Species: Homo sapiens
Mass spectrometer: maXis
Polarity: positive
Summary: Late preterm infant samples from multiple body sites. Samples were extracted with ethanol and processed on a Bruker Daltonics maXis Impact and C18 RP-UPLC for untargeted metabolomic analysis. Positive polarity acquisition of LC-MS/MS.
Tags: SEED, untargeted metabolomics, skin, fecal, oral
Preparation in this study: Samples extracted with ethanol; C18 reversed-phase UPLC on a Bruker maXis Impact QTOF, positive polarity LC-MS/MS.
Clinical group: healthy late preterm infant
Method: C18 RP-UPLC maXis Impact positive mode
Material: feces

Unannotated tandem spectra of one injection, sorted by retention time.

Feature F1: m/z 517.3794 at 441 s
71.088/1
89.063/2
133.088/2
177.115/1
188.106/1
289.171/1
333.193/1
515.326/2
515.374/2
517.383/100

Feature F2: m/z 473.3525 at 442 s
89.062/3
102.069/1
133.089/3
149.065/1
177.116/1
251.089/1
252.172/1
277.099/1
471.341/1
473.356/100

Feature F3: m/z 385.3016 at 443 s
189.047/1
207.058/2
233.074/2
251.087/3
277.102/2
340.226/1
362.242/2
362.744/1
365.155/1
385.301/100

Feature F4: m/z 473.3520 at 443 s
89.062/3
105.035/2
133.089/4
149.062/1
177.116/2
277.105/1
318.209/1
333.197/2
471.334/3
473.356/100

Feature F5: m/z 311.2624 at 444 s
105.035/44
121.105/5
149.064/100
183.145/5
197.154/7
311.263/48

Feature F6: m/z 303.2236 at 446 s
71.015/31
89.026/100
99.011/8
145.089/25

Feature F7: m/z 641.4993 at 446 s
89.062/17
133.089/30
177.116/12
183.215/4
325.206/100
326.209/15
337.113/65
338.116/13
355.224/4

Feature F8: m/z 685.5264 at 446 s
85.104/14
89.062/62
113.135/8
133.089/100
134.092/7
177.116/45
183.214/15
221.142/11
355.289/12
619.451/7

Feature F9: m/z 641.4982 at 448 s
85.105/7
89.062/33
133.089/48
177.116/21
183.215/6
325.206/100
326.211/15
337.113/74
338.116/18
428.284/12

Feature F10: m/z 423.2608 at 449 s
134.987/11
152.998/46
162.983/34
180.994/100
181.997/4
199.005/16
237.058/4

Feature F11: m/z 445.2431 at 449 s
179.072/5
315.104/5
389.179/7
443.345/100
445.243/16

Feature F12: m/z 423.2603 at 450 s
134.987/11
152.998/48
162.983/35
180.994/100
199.005/15
237.057/4

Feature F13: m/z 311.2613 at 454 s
105.037/43
149.062/100
311.262/70

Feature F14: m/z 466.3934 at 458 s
71.088/13
85.104/18
89.062/100
133.089/65
177.115/15
239.153/9
283.182/14
463.220/9
463.311/11
464.219/12

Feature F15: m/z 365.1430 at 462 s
81.073/4
131.004/4
243.103/8
275.194/3
303.191/7
365.143/100

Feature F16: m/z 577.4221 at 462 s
397.354/86
398.357/26
575.424/100
577.430/7

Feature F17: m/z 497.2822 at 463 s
133.089/5
283.179/3
303.190/4
367.142/2
367.215/3
395.211/5
423.209/2
441.215/15
495.349/3
497.281/100

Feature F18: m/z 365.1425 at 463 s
89.061/4
105.035/3
147.120/4
243.103/8
319.167/3
362.281/3
365.142/100

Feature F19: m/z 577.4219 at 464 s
397.354/78
398.357/22
575.424/100
577.428/7

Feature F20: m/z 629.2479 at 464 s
133.088/4
163.079/3
261.114/28
262.118/4
337.113/3
409.133/28
410.138/8
507.209/11
508.215/4
629.248/100

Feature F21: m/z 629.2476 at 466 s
133.088/5
261.114/29
262.118/4
287.094/4
337.111/10
409.133/30
410.139/7
507.209/17
508.210/4
629.248/100

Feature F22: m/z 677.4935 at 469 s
337.110/35
338.114/5
365.143/67
366.146/10
677.494/100

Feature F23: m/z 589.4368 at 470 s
409.353/16
410.357/7
411.369/4
587.392/1
589.440/100

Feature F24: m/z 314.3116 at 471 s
105.035/41
149.062/100
150.066/14

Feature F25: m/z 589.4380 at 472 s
337.112/4
338.111/1
395.372/1
409.355/13
410.357/4
411.368/3
427.360/1
587.362/1
587.417/1
589.440/100

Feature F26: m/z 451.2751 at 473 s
89.061/9
95.090/6
133.087/6
133.107/5
145.103/7
229.160/5
233.155/8
383.335/5
449.323/8
451.276/100

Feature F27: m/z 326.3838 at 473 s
95.089/2
109.104/2
121.100/2
149.137/2
184.209/1
186.225/21
326.384/100

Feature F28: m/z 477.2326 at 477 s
89.062/3
331.219/5
439.333/3
474.345/3
474.391/3
475.267/3
475.326/12
477.234/100

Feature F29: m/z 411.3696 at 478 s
81.072/8
107.089/6
147.118/11
157.104/14
159.118/6
173.131/6
175.114/8
211.150/6
393.354/12
411.369/100

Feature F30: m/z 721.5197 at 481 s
184.078/5
337.109/3
405.306/3
411.366/3
540.439/4
542.449/4
718.436/4
718.480/3
719.449/15
721.520/100

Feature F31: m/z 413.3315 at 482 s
81.074/2
109.103/1
135.119/2
145.102/1
147.120/3
157.104/3
411.321/3
411.367/11
411.483/2
413.331/100

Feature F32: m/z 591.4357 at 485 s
393.357/7
411.369/99
412.372/29
589.438/100

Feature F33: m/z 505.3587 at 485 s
502.388/80
503.391/27
505.356/100

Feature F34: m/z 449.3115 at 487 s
81.071/5
89.062/12
93.074/5
95.090/5
109.102/6
133.087/6
133.104/7
175.114/7
447.317/14
449.310/100

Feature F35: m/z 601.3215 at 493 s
179.070/11
259.038/13
315.101/38
471.184/10
499.251/10
501.266/5
527.247/14
545.258/15
546.261/4
601.321/100

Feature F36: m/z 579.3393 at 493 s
180.992/46
199.004/9
216.993/7
219.008/9
235.004/34
237.056/9
244.988/18
262.999/100
264.002/8
319.063/15

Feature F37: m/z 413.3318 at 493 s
81.072/10
95.087/8
135.118/13
145.101/8
157.104/12
159.118/8
213.167/13
410.476/8
411.481/13
413.330/100

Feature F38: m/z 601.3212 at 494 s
179.071/12
259.038/15
315.102/39
316.106/5
471.183/9
499.252/10
501.267/5
527.247/15
545.258/17
601.322/100

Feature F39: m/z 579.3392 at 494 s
180.992/46
199.003/9
216.993/8
219.009/8
235.003/31
237.056/9
244.988/19
262.999/100
264.003/10
319.062/17

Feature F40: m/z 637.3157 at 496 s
147.119/5
337.028/18
393.092/28
394.096/5
525.188/28
526.191/7
581.252/100
582.256/32
583.257/6
637.316/41

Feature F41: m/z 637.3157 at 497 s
147.119/8
337.029/26
393.092/37
394.096/6
525.188/33
526.192/8
581.252/100
582.255/33
583.258/6
637.315/38

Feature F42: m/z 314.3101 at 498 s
105.034/38
149.061/100
150.065/11

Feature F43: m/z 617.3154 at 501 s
259.037/14
269.140/22
315.100/25
317.175/15
389.177/12
477.995/21
540.013/56
558.022/22
615.437/14
617.316/100

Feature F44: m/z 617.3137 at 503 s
269.138/23
315.100/32
389.172/14
393.975/19
475.998/18
477.994/35
540.012/92
558.021/27
615.431/17
617.314/100

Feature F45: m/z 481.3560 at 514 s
97.103/6
107.085/5
125.097/13
153.091/3
171.105/4
189.116/4
227.134/5
478.337/5
479.341/11
481.355/100

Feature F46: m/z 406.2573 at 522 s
109.102/2
119.085/3
120.091/2
135.084/2
196.115/12
197.120/3
406.257/100

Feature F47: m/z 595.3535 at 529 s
95.086/1
465.215/3
483.230/1
521.275/1
539.289/11
540.292/3
592.428/1
593.338/3
593.411/3
595.353/100

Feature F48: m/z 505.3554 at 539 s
121.104/2
199.138/4
249.115/1
503.344/3
503.377/5
505.355/100

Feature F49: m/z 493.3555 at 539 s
119.086/6
133.103/5
145.102/5
209.119/6
453.338/7
490.358/6
491.318/9
491.374/12
493.355/100

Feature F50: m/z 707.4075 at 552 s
117.089/3
184.076/6
365.140/5
577.271/5
651.341/13
652.344/6
705.394/2
705.454/3
705.497/4
707.406/100

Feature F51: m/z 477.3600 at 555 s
143.107/1
475.349/1
477.360/100

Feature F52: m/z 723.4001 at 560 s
227.128/3
611.274/6
612.286/3
621.329/3
665.352/3
667.337/15
668.341/6
721.422/13
721.492/5
723.401/100

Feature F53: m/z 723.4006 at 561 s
593.257/2
593.338/2
611.278/5
621.331/5
667.337/17
668.342/6
720.511/5
721.421/10
721.508/6
723.400/100

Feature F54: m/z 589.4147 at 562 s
137.060/5
168.101/4
331.154/6
333.170/18
334.163/4
405.353/6
570.479/5
587.402/16
587.551/7
589.412/100

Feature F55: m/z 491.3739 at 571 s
149.098/10
161.097/9
163.114/9
189.090/6
191.109/7
209.117/14
376.218/7
488.351/6
489.358/20
491.375/100

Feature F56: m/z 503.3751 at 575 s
109.103/3
159.121/3
219.075/4
219.102/59
220.101/4
221.119/4
235.135/4
501.362/16
501.422/7
503.376/100

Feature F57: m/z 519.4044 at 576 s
193.120/3
233.116/14
235.133/4
261.149/33
263.165/15
319.228/37
320.231/10
516.402/4
517.387/32
519.405/100

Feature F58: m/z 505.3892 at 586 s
91.056/1
503.381/2
503.418/3
505.390/100

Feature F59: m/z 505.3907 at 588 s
95.085/2
121.103/2
203.143/2
250.255/2
262.254/11
263.257/1
280.265/3
503.319/1
503.373/3
505.391/100

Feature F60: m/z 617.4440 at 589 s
333.169/18
393.974/7
415.977/5
455.993/6
475.996/7
477.991/14
540.010/35
558.021/12
615.427/9
617.444/100

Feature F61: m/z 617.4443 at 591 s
333.168/9
393.975/5
413.978/4
455.992/5
475.998/7
477.992/11
540.008/27
558.018/9
615.429/13
617.444/100

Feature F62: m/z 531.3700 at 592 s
151.036/4
185.154/4
264.269/2
375.290/18
376.290/5
377.303/4
381.806/2
417.302/8
529.385/5
531.370/100

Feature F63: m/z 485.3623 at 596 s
201.089/67
202.092/7
485.364/100

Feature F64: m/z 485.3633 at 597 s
201.089/79
202.092/11
485.363/100

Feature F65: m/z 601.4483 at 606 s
315.158/4
317.174/100
318.177/18
599.431/5
601.448/34

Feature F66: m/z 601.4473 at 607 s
317.174/100
318.178/17
411.364/76
412.368/24
601.447/31

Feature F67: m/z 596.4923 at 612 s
167.105/14
183.102/22
195.102/21
277.182/13
295.191/20
311.294/13
315.159/17
317.174/67
411.364/100
412.367/18

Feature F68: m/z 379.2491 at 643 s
81.069/46
97.103/53
119.084/48
125.100/63
139.077/55
145.102/59
151.112/95
153.091/100
183.102/43
223.134/66

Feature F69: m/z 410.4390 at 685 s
109.099/6
135.115/10
149.132/5
410.438/100

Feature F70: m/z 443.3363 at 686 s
315.098/7
389.167/13
443.337/100

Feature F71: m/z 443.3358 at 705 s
179.066/6
259.028/5
389.170/9
441.316/5
443.335/100

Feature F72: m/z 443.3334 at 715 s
179.064/6
259.032/9
315.101/6
333.103/6
389.172/7
441.320/6
443.335/100
